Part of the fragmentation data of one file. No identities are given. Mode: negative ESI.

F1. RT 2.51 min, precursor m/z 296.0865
m/z|intensità
59.0120|1.00
95.0274|0.21
114.0580|0.21
121.9935|0.24
134.0403|0.50
140.0314|0.21
174.0682|0.21
179.9911|0.24
231.9942|0.21
248.0772|0.21

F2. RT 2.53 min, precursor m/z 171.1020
m/z|intensità
41.9982|1.00
57.0318|0.49
69.0302|0.49
79.9575|0.43
117.0458|0.43

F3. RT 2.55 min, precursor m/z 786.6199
m/z|intensità
96.9546|0.03
96.9574|0.13
111.0219|0.07
227.2026|0.10
253.2083|0.03
277.2112|0.10
303.2455|0.07
506.2460|0.03
667.4362|0.03
698.4602|0.03
712.4866|1.00
713.5056|0.07
726.5805|0.52
741.4694|0.10
768.4454|0.03
768.4803|0.10

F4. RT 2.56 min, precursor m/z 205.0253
m/z|intensità
41.0022|0.05
41.9955|0.05
57.0307|0.02
59.0120|1.00
61.9822|0.02
61.9844|0.05
79.9563|0.87
80.9618|0.40
87.0064|0.05
89.0388|0.03
97.0389|0.06
106.9793|0.24
119.9705|0.02
124.0040|0.93
135.0266|0.02
149.0992|0.03
189.1241|0.14
205.0273|0.05

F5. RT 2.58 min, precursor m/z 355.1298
m/z|intensità
44.9967|0.10
59.0120|0.24
61.9877|1.00
71.0094|0.04
71.0130|0.06
85.0233|0.06
85.0337|0.06
87.0063|0.10
89.0228|0.13
131.0312|0.04

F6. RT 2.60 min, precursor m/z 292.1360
m/z|intensità
44.0121|0.06
59.0110|0.38
61.9855|0.78
71.0497|0.15
87.0065|1.00
98.9528|0.06
114.0162|0.08
128.0137|0.06
129.0491|0.04
136.0050|0.08
146.0807|0.62

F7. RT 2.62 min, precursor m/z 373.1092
m/z|intensità
59.0144|1.00
61.9879|0.04
151.0381|0.33
277.2182|0.04

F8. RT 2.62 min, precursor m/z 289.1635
m/z|intensità
41.9963|0.20
81.0311|0.04
83.0452|0.16
87.0102|0.03
111.0158|1.00

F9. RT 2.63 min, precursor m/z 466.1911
m/z|intensità
45.9941|0.07
61.9866|1.00
151.0308|0.07
224.0727|0.07
288.2222|0.15
439.0845|0.07

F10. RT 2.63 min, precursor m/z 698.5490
m/z|intensità
89.0255|0.03
107.0330|0.03
113.0206|0.05
119.0303|0.08
179.0551|0.08
253.2195|0.03
277.2181|1.00
420.3017|0.03
438.2977|0.03
536.4973|0.19
536.5330|0.05
698.5418|0.63

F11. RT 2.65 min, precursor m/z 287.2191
m/z|intensità
59.0120|0.04
79.9538|0.06
95.0508|0.02
113.0952|0.10
117.0215|0.02
124.0009|0.04
125.0938|0.08
143.1014|0.10
155.1032|0.04
157.1226|0.04
171.1009|0.04
251.2008|0.08
267.1934|0.02
269.2130|0.31
283.1881|0.02
285.2009|0.17
287.2184|1.00

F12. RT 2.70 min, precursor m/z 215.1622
m/z|intensità
57.0352|0.33
59.0134|1.00
61.9946|0.67
72.9943|0.67
87.0054|0.67
169.1615|0.67
215.1604|0.67

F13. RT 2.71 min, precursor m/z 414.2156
m/z|intensità
55.0156|0.08
55.0177|0.08
60.0164|0.08
61.9855|0.31
94.0262|0.07
99.0058|1.00
238.0379|0.07

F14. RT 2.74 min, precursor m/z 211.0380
m/z|intensità
61.9844|0.13
65.0139|1.00
65.9973|0.13
68.0162|0.13
77.0130|0.07
77.0167|0.07
93.0059|0.07
93.0073|0.13
96.0037|0.13
106.9821|0.07
121.0069|0.13
136.0441|0.06
145.0159|0.06
153.0967|0.06

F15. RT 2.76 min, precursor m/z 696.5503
m/z|intensità
59.0120|0.12
89.0228|0.37
119.0288|0.37
119.0349|1.00
131.0329|0.12
179.0588|0.24
241.2110|0.12
255.2237|0.12
255.2304|0.49
275.1988|0.12
277.2087|0.37
279.2307|0.49
280.2256|0.24
413.2327|0.12
416.2213|0.24
436.2585|0.12
516.4839|0.37
534.4810|0.67

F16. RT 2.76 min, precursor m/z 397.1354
m/z|intensità
59.0109|0.06
61.9866|1.00

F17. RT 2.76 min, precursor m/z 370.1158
m/z|intensità
45.9922|0.04
59.0109|0.22
61.9866|1.00
122.9780|0.04
138.0100|0.04
146.0789|0.08
149.0306|0.04
165.9953|0.04
192.0779|0.04
205.0353|0.04
255.2304|0.04
277.1035|0.04
277.1176|0.17
280.1974|0.04
284.0314|0.04
298.2115|0.04
355.0312|0.04

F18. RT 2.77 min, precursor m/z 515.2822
m/z|intensità
61.9888|0.06
279.2282|1.00
488.2726|0.14

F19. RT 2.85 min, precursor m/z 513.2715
m/z|intensità
61.9855|0.04
277.2089|1.00
284.2658|0.04
451.3260|0.05
486.2570|0.09

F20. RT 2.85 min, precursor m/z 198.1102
m/z|intensità
61.9843|0.06
61.9888|0.21
94.0424|0.04
120.0118|0.04
123.0790|0.04
127.1165|0.06
153.0843|0.04
171.0987|1.00

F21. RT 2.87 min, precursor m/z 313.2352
m/z|intensità
58.0043|0.09
59.9664|0.04
74.9901|0.21
87.0129|0.04
91.0142|0.09
91.0196|0.33
119.9720|0.09
122.9656|0.04
125.0859|0.09
135.0412|0.09
137.0935|0.04
155.0996|0.04
171.0990|0.13
185.0024|0.09
201.1107|1.00
277.2135|0.17
295.2197|0.13
313.2385|0.61

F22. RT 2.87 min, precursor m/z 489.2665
m/z|intensità
59.0131|0.04
61.9866|0.04
208.0377|0.03
253.2106|1.00
279.2332|0.06
281.2413|0.05
283.1078|0.03
296.2235|0.03
311.1588|0.03
311.1662|0.08
462.2527|0.06

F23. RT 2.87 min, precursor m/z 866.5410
m/z|intensità
99.0058|0.29
122.9749|0.02
688.4920|0.60
693.4265|0.03
693.4487|0.06
693.4745|0.06
791.5355|0.02
792.5345|0.44
792.5898|0.06
804.5593|0.02
820.4560|0.02
866.5330|1.00

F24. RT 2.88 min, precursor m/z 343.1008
m/z|intensità
59.0120|0.53
61.9866|0.11
77.0340|0.04
83.0441|0.02
121.0255|1.00
135.0429|0.04
141.0128|0.02
165.0550|0.02
255.2350|0.02
281.2483|0.04
283.2636|0.99

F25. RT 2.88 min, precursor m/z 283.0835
m/z|intensità
59.0098|0.49
61.9843|1.00
77.0376|0.18
89.0214|0.24
121.0284|0.77
265.2492|0.13

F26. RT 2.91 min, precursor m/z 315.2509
m/z|intensità
59.0109|0.05
61.9866|0.01
87.0051|0.01
92.0195|0.01
122.9718|0.01
127.1088|0.02
141.1228|0.04
143.1047|0.04
157.1208|0.01
171.0990|0.02
171.1357|0.05
201.1107|0.02
223.0221|0.04
255.2283|0.26
279.2237|0.02
297.2385|0.26
313.2386|0.13
315.2481|1.00

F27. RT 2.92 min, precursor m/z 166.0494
m/z|intensità
45.9972|0.04
59.0154|0.03
75.9911|0.02
92.0265|0.06
92.0493|0.04
108.0225|0.09
108.0458|1.00
120.0460|0.08
121.0272|0.03
122.0263|0.04
136.0427|0.25
136.0558|0.07
138.0580|0.15
150.0105|0.03
151.0312|0.02

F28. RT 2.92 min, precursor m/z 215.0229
m/z|intensità
59.0077|0.05
59.0098|0.23
61.9855|0.09
81.0274|0.09
83.0607|0.05
85.0247|0.09
93.0330|0.04
96.9588|1.00
135.0429|0.05
157.0821|0.04
198.9498|0.04

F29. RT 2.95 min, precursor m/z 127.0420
m/z|intensità
41.0042|0.39
43.0174|0.39
44.9998|1.00
55.0200|0.61
59.0155|0.61
81.0302|0.20
83.0507|1.00
98.9321|0.16

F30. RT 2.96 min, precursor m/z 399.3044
m/z|intensità
59.0098|0.14
61.9877|0.17
73.9911|0.01
80.9605|0.02
80.9631|0.04
93.0290|0.01
147.0148|0.02
206.0391|0.02
225.1791|0.01
337.2903|0.01
381.2961|0.08
397.2983|0.03
399.3059|1.00

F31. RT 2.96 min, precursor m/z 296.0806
m/z|intensità
59.0098|0.15
60.0164|0.03
61.9866|0.14
72.9880|0.03
75.0059|1.00
88.0354|0.03
89.0228|0.03
103.0002|0.24
120.9745|0.04
134.0420|0.26

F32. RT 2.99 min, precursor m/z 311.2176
m/z|intensità
59.0110|0.19
61.9844|0.23
125.0938|0.09
127.1104|0.12
155.1032|0.09
165.0875|0.09
169.9998|0.04
171.1046|0.08
183.0061|1.00
184.0210|0.14
197.0232|0.06
201.1128|0.66
275.1967|0.05
293.2080|0.14
311.2133|0.13

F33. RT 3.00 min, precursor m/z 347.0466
m/z|intensità
42.9969|0.08
59.0119|1.00
61.9876|0.41
71.0094|0.08
79.9524|0.04
87.0076|0.08
95.0465|0.12
115.0174|0.04
125.0904|0.08
129.0122|0.04
142.0039|0.04
143.0307|0.08
157.0291|0.17
163.9876|0.04
169.0806|0.08
199.0643|0.04
199.1673|0.21
227.2002|0.04

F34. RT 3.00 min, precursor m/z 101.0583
m/z|intensità
41.0013|1.00
41.9991|0.67
43.0190|0.67
55.0125|0.33
55.0166|0.67
69.0010|0.28
83.9466|0.33

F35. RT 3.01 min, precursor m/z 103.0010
m/z|intensità
40.9995|1.00
45.9893|0.75
59.0162|0.50

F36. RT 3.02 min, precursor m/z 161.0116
m/z|intensità
41.0004|0.07
43.0181|0.05
44.9948|0.04
58.0042|0.04
59.0119|1.00
60.9898|0.12
71.0106|0.38
73.0275|0.05

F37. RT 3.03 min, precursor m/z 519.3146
m/z|intensità
59.0098|0.03
152.9908|0.09
208.0295|0.02
279.2283|0.02
282.2443|0.02
283.2588|1.00
326.1950|0.02
437.2525|0.05
492.3020|0.54

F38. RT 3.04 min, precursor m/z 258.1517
m/z|intensità
59.0077|0.03
59.0153|0.03
61.9855|1.00
63.9931|0.09
74.0068|0.03
169.9668|0.02

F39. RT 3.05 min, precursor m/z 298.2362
m/z|intensità
45.9894|1.00
59.0131|0.50
61.9877|0.74
88.0012|0.24
88.0368|0.74
176.0285|0.21
183.0079|0.74

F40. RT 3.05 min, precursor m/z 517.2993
m/z|intensità
59.0120|0.30
152.9909|0.10
226.0389|0.03
281.2412|1.00
435.2454|0.10
490.2840|0.76

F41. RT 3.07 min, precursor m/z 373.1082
m/z|intensità
59.0109|1.00
91.0183|0.04
151.0362|0.43
281.2506|0.03

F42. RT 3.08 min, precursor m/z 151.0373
m/z|intensità
59.0119|1.00

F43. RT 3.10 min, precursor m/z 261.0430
m/z|intensità
57.0339|0.17
59.0152|0.40
61.9899|0.60
71.0107|0.20
83.0223|0.20
93.0330|1.00
113.0206|0.17
132.0193|0.20
137.0213|0.60
139.1149|0.60
143.1047|0.17
163.0872|0.17
180.8449|0.17
213.1480|0.17
218.2560|0.40
223.0095|0.40
225.2633|0.40

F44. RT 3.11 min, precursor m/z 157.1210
m/z|intensità
41.9955|0.02
57.0339|0.02
59.0120|1.00
61.0140|0.04
69.0314|0.02
79.9563|0.04
111.0796|0.02
119.0502|0.02

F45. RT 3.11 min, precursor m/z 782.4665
m/z|intensità
257.2195|0.04
277.2079|0.03
279.2298|0.03
281.2520|0.02
301.2128|0.84
303.2250|0.02
480.2471|0.02
498.2548|0.05
686.4591|0.02
686.4958|0.02
700.5060|0.02
714.5078|0.05
719.5081|0.02
755.5268|0.03
764.4536|0.02
782.4724|1.00

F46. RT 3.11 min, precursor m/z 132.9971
m/z|intensità
41.9994|0.07
43.0202|0.21
44.9989|0.99
59.0123|0.21
60.9748|0.52
71.0157|0.21
73.0326|0.81
76.9727|0.14
99.9268|0.14
100.9349|0.14
102.9977|0.07
132.9983|1.00

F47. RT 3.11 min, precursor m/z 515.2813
m/z|intensità
61.9844|0.03
75.0059|0.02
152.9909|0.04
208.0336|0.03
279.2261|1.00
433.2252|0.07
488.2792|0.46
515.2859|0.03

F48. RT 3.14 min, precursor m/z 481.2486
m/z|intensità
127.0437|0.10
152.9958|0.22
210.1450|0.10
227.2063|0.10
253.2121|1.00
335.2621|0.10

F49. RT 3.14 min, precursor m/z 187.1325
m/z|intensità
41.0022|0.17
41.9982|0.07
43.0200|0.05
59.0131|1.00
61.9866|0.08
68.9975|0.05
70.9787|0.05
71.0449|0.03
76.9700|0.07
81.0312|0.03
81.9710|0.03
83.0479|0.05
97.0624|0.08
123.0776|0.05
125.0592|0.08
125.0937|0.07
155.0559|0.07

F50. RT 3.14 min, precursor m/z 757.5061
m/z|intensità
257.2294|0.01
277.2159|0.21
278.2190|0.01
279.2332|0.09
280.2328|0.02
281.2507|0.02
283.2684|0.02
301.1919|0.01
301.2187|0.13
417.2468|0.01
475.2561|0.01
477.2494|0.01
495.2138|0.01
737.1429|0.01
739.5026|0.22
755.1047|0.02
757.5085|1.00

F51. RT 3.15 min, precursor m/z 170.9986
m/z|intensità
40.9995|0.33
41.9982|0.33
45.0015|0.67
57.0329|0.33
59.0131|1.00
65.0129|0.33
68.9987|0.33
71.0473|0.67
75.0071|0.67
79.9513|0.33
83.0173|0.67
83.0467|1.00
86.9986|0.33
87.0104|0.33
89.0189|0.67
96.9643|0.67
99.0771|1.00
143.0477|0.67

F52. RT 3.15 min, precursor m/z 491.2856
m/z|intensità
61.9844|0.02
78.9558|0.02
152.9857|0.06
255.2283|1.00
281.2388|0.03
313.2336|0.02
409.2326|0.06
464.2486|0.02
464.2758|0.56
491.2816|0.03

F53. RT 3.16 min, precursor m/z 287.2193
m/z|intensità
57.0339|0.01
113.0952|0.03
125.0922|0.02
127.1104|0.13
143.1030|0.11
155.1031|0.02
157.1226|0.01
171.1027|0.05
201.1067|0.03
225.2170|0.01
227.1984|0.01
241.2176|0.01
251.1963|0.15
267.1818|0.01
269.2107|0.40
285.1984|0.21
287.2183|1.00

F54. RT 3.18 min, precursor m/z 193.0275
m/z|intensità
44.9960|0.51
57.0362|0.20
59.0133|0.51
61.9868|0.20
71.0144|0.20
75.0097|0.20
77.0391|0.30
87.0079|0.09
100.0123|0.09
101.0589|0.41
124.0072|1.00
130.9930|0.09
132.9982|0.30
149.0086|0.09

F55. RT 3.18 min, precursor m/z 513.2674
m/z|intensità
152.9910|0.08
277.2137|1.00
283.2567|0.04
431.2273|0.06
486.2509|0.40

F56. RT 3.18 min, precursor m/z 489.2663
m/z|intensità
59.0110|0.04
61.9878|0.05
122.9705|0.03
152.9963|0.10
208.0339|0.03
253.2153|1.00
281.2369|0.04
296.2287|0.04
311.1641|0.16
407.2092|0.05
462.2563|0.67

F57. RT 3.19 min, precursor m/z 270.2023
m/z|intensità
41.9946|0.07
55.0156|0.03
59.0109|0.11
61.9866|0.47
72.9988|0.03
83.9890|0.03
117.0897|0.03
122.9998|0.03
127.0233|0.04
138.0561|0.03
150.0360|0.04
150.9982|0.07
157.0152|0.03
167.0473|0.03
209.1886|1.00
226.1928|0.04
253.1792|0.59
270.2013|0.15

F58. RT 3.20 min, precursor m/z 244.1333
m/z|intensità
55.0208|0.16
57.9819|0.19
59.0131|1.00
61.9833|0.77
68.9941|0.39
72.9893|0.39
77.0353|0.19
79.9526|0.19
80.9631|0.39
85.0286|0.19
96.9575|0.77
100.0416|0.16
112.9879|0.39
132.0500|0.16
160.0148|0.16
182.1473|0.19
216.0192|0.19
223.9535|0.16

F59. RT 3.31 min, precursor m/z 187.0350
m/z|intensità
65.0095|0.02
90.0066|0.13
92.0210|0.04
117.0170|0.26
144.0278|1.00
145.0128|0.10
187.0348|0.03

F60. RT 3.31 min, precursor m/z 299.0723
m/z|intensità
59.0121|0.10
77.0366|0.55
87.0066|0.03
89.0217|0.02
121.0257|1.00
223.0266|0.04

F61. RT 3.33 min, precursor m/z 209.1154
m/z|intensità
59.0109|0.21
61.9855|1.00
77.0377|0.03
121.0254|0.07

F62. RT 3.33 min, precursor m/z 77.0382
m/z|intensità
59.9611|0.18
59.9644|1.00

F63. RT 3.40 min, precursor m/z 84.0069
m/z|intensità
40.0182|1.00

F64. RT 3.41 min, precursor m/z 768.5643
m/z|intensità
61.9845|0.02
277.2115|0.54
278.2168|0.02
279.2263|1.00
280.2236|0.04
281.2462|0.51
283.2663|0.03
311.2976|0.20
504.3102|0.03
506.3255|0.05
508.3259|0.02
588.5338|0.03
606.5593|0.02
686.4549|0.02
716.5226|0.10
718.5107|0.09
718.5521|0.13
766.0911|0.02

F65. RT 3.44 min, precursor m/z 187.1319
m/z|intensità
41.9964|0.02
59.0109|0.08
65.0139|0.03
90.0064|0.10
92.0248|0.05
117.0168|0.32
144.0308|1.00
145.0091|0.07

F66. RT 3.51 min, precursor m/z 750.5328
m/z|intensità
59.0120|0.04
89.0215|0.07
227.1877|0.04
277.2133|0.11
278.2280|0.04
279.2282|0.23
301.1989|0.07
301.2160|0.35
534.4743|0.07
676.4880|0.09
687.4576|0.07
687.4760|0.17
689.4786|0.07
690.4884|0.19
690.5179|0.16
693.4483|0.11
693.4741|0.07
714.5473|1.00

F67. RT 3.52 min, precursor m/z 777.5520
m/z|intensità
61.9855|1.00
253.2126|0.02
279.2306|0.05
703.4930|0.03
714.4985|0.16
716.5101|0.03
717.5658|0.11
759.4560|0.08
777.5492|0.07

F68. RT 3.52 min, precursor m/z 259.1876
m/z|intensità
40.0164|0.09
44.9958|0.08
59.0099|1.00
69.0349|0.09
71.0143|0.28
80.9808|0.08
99.0422|0.09
111.0146|0.09
115.0312|0.09
115.0568|0.09
137.0887|0.09
141.0096|0.09
153.0847|0.09
157.0823|0.09
198.0210|0.09
199.1717|0.38
227.9881|0.18
241.1852|0.18

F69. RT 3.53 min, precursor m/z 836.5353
m/z|intensità
96.9571|0.12
277.2148|0.17
688.4894|0.02
714.5449|0.06
738.5010|0.05
740.5155|0.05
762.4995|1.00
836.5333|0.13

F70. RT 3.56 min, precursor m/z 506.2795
m/z|intensità
152.9918|0.05
278.2196|0.03
281.2443|1.00
506.2841|0.11

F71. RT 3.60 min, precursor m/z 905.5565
m/z|intensità
146.9660|0.11
277.2164|0.03
712.4986|1.00
713.5026|0.03
727.5308|0.02
727.5649|0.11
769.5706|0.08

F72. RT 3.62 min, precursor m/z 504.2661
m/z|intensità
152.9963|0.06
279.2264|1.00

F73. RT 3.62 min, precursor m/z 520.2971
m/z|intensità
61.9867|0.04
152.9911|0.05
256.0564|0.15
279.2381|0.10
281.2415|1.00
504.2788|0.05

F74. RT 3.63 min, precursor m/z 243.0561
m/z|intensità
50.0039|0.17
59.0089|0.60
61.9900|0.40
68.9941|1.00
74.9890|0.20
80.9606|0.60
87.0052|0.40
95.0249|0.20
108.0574|0.40
112.9835|0.80
124.0057|0.20
171.0625|0.20
181.1188|0.20
181.1226|0.20
182.1588|0.60
216.0461|0.40
225.1646|0.40
226.1467|0.60
